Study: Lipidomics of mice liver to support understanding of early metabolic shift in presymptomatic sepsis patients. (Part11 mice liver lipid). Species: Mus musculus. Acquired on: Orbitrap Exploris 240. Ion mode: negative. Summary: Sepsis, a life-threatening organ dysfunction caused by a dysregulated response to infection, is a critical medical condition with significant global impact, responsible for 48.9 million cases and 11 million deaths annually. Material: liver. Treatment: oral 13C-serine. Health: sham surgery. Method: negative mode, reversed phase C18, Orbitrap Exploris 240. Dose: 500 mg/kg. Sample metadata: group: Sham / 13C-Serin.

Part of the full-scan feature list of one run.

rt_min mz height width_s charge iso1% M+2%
10.98 217.866 2.8e5 5 - - -
10.98 229.920 2.3e5 3 - - -
10.98 231.918 1.9e5 3 - - -
10.98 241.946 1.4e5 3 - - -
10.98 225.798 1.1e5 3 - - -
10.98 227.894 7.9e4 3 - - -
10.98 252.927 7.0e4 7 - - -
10.98 313.968 6.5e4 12 - - -
10.98 307.937 6.4e4 7 - - -
10.99 750.544 3.0e5 12 1 54 15
11.00 607.328 1.9e5 23 - - -
11.01 341.049 3.5e5 159 - - -
11.01 842.524 6.8e4 17 1 58 -
11.03 769.557 2.1e5 13 1 32 -
11.04 299.866 6.5e4 131 - - -
11.12 790.596 8.1e4 17 1 50 -
11.19 804.554 3.5e5 11 1 61 20
11.20 844.607 1.3e5 15 1 55 21
11.22 868.607 3.1e5 13 1 54 19
11.37 310.870 6.5e4 147 - - -
11.38 743.139 6.4e4 11 1 73 64
11.39 977.152 7.9e4 11 1 77 70
11.39 200.859 6.6e4 5 - - -
11.49 638.834 1.2e5 131 - - -
11.55 200.859 2.2e5 3 - - -
11.55 800.340 1.4e5 11 1 57 104
11.55 729.512 6.2e4 11 1 46 -
11.55 840.611 5.9e4 15 1 54 -
11.55 352.854 5.9e4 4 - - -
11.56 810.369 6.0e4 9 1 62 70
11.59 801.473 7.1e4 11 - - -
11.69 793.558 1.9e5 12 - - -
11.69 912.594 8.4e4 15 1 58 27
11.72 794.561 7.1e4 11 - - -
11.76 769.558 2.1e5 11 1 33 -
11.76 827.359 9.0e4 16 - - -
11.78 352.854 5.9e4 6 - - -
11.78 838.384 5.9e4 13 1 75 -
11.80 828.354 1.9e5 13 1 56 36
11.81 701.492 5.9e4 13 - - -
